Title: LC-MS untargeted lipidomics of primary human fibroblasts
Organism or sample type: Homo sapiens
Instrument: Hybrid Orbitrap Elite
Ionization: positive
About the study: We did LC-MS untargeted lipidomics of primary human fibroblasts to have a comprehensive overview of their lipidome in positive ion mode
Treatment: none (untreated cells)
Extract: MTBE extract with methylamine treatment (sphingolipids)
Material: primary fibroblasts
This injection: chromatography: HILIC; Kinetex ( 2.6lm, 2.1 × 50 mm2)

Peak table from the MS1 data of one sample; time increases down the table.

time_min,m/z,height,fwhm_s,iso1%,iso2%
2.90,301.223,5.2e3,7,-,-
2.90,371.279,5.2e3,10,-,-
2.90,445.408,4.6e3,7,-,-
2.91,261.181,1.5e4,5,-,-
2.91,463.425,7.7e3,11,-,-
2.91,626.426,6.5e3,26,-,-
2.91,382.927,5.6e3,16,-,-
2.93,366.264,1.9e4,21,-,-
2.93,357.311,1.7e4,9,-,-
2.93,283.098,8.1e3,8,-,-
2.93,586.431,7.5e3,46,-,-
2.93,460.327,6.8e3,24,-,-
2.93,471.387,6.8e3,15,-,-
2.93,612.483,6.3e3,7,-,-
2.93,512.358,4.6e3,7,-,-
2.94,516.389,8.5e3,68,-,-
2.94,402.358,8.1e3,36,-,-
2.94,311.194,7.5e3,4,-,-
2.94,347.265,6.9e3,5,-,-
2.94,478.352,6.3e3,11,-,-
2.94,264.085,6.2e3,14,-,-
2.94,436.399,4.9e3,7,-,-
2.94,443.356,4.8e3,8,-,-
2.94,363.253,4.3e3,7,-,-
2.94,224.201,4.1e3,8,-,-
2.95,256.175,2.5e4,5,-,-
2.95,271.202,1.3e4,4,-,-
2.95,612.447,8.6e3,35,-,-
2.95,516.353,8.3e3,7,-,-
2.95,370.331,8.1e3,8,-,-
2.95,446.347,7.8e3,11,-,-
2.95,710.519,6.5e3,10,-,-
2.95,279.232,6.5e3,24,-,-
2.95,442.316,6.5e3,6,-,-
2.95,290.284,6.1e3,7,-,-
2.95,253.191,5.4e3,6,-,-
2.95,340.259,5.0e3,7,-,-
2.95,502.410,4.6e3,11,-,-
2.95,613.555,4.6e3,5,-,-
2.97,284.207,2.3e4,5,-,-
2.97,312.238,2.1e4,7,-,-
2.97,326.254,1.2e4,8,-,-
2.97,342.264,1.1e4,30,-,-
2.97,600.447,7.9e3,44,-,-
2.97,299.258,6.9e3,7,-,-
2.97,474.379,6.1e3,21,-,-
2.97,374.063,6.0e3,14,-,-
2.97,372.223,5.6e3,7,-,-
2.97,656.437,5.1e3,5,-,-
2.97,388.078,4.2e3,6,-,-
2.98,528.389,1.8e4,12,34,-
2.98,530.368,9.5e3,12,-,-
2.98,353.280,5.9e3,28,-,-
2.98,773.582,5.4e3,6,-,-
2.98,611.183,5.0e3,8,-,-
2.98,207.159,4.9e3,3,-,-
2.98,810.754,4.5e3,7,-,-
2.98,237.170,4.4e3,8,-,-
2.98,504.353,4.4e3,5,-,-
2.99,526.410,1.4e4,84,-,-
2.99,298.222,1.3e4,8,-,-
2.99,459.351,5.6e3,7,-,-
2.99,224.128,4.8e3,11,-,-
2.99,372.066,4.6e3,12,-,-
3.01,472.363,1.9e4,24,-,-
3.01,478.316,5.9e3,8,-,-
3.01,415.361,5.1e3,5,-,-
3.01,295.211,4.9e3,8,-,-
3.01,363.172,4.6e3,10,-,-
3.02,492.404,2.3e4,94,-,-
3.02,716.552,2.1e4,7,41,-
3.02,356.316,1.7e4,9,-,-
3.02,254.186,1.4e4,7,-,-
3.02,570.436,1.3e4,23,-,-
3.02,228.196,9.1e3,58,-,-
3.02,399.358,8.5e3,24,-,-
3.02,496.420,8.0e3,67,-,-
3.02,584.473,7.5e3,29,-,-
3.02,401.345,7.2e3,16,-,-
3.02,485.811,6.9e3,15,-,-
3.02,460.363,4.7e3,8,-,-
3.04,200.145,2.3e4,5,-,-
3.04,217.155,2.1e4,5,-,-
3.04,528.425,1.2e4,68,-,-
3.04,482.405,8.5e3,55,-,-
3.04,546.400,7.3e3,9,-,-
3.04,364.342,7.0e3,10,-,-
3.04,507.423,6.6e3,7,-,-
3.04,501.398,6.5e3,13,-,-
3.04,273.234,6.4e3,5,-,-
3.04,456.404,5.5e3,9,-,-
3.04,486.415,5.2e3,23,-,-
3.04,670.489,4.5e3,15,-,-
3.05,206.243,1.1e4,21,-,-
3.05,572.415,8.4e3,47,-,-
3.05,201.112,6.6e3,7,-,-
3.06,368.335,2.5e4,14,-,-
3.06,356.291,8.2e3,12,-,-
3.06,301.141,7.2e3,7,-,-
3.06,544.420,6.7e3,57,-,-
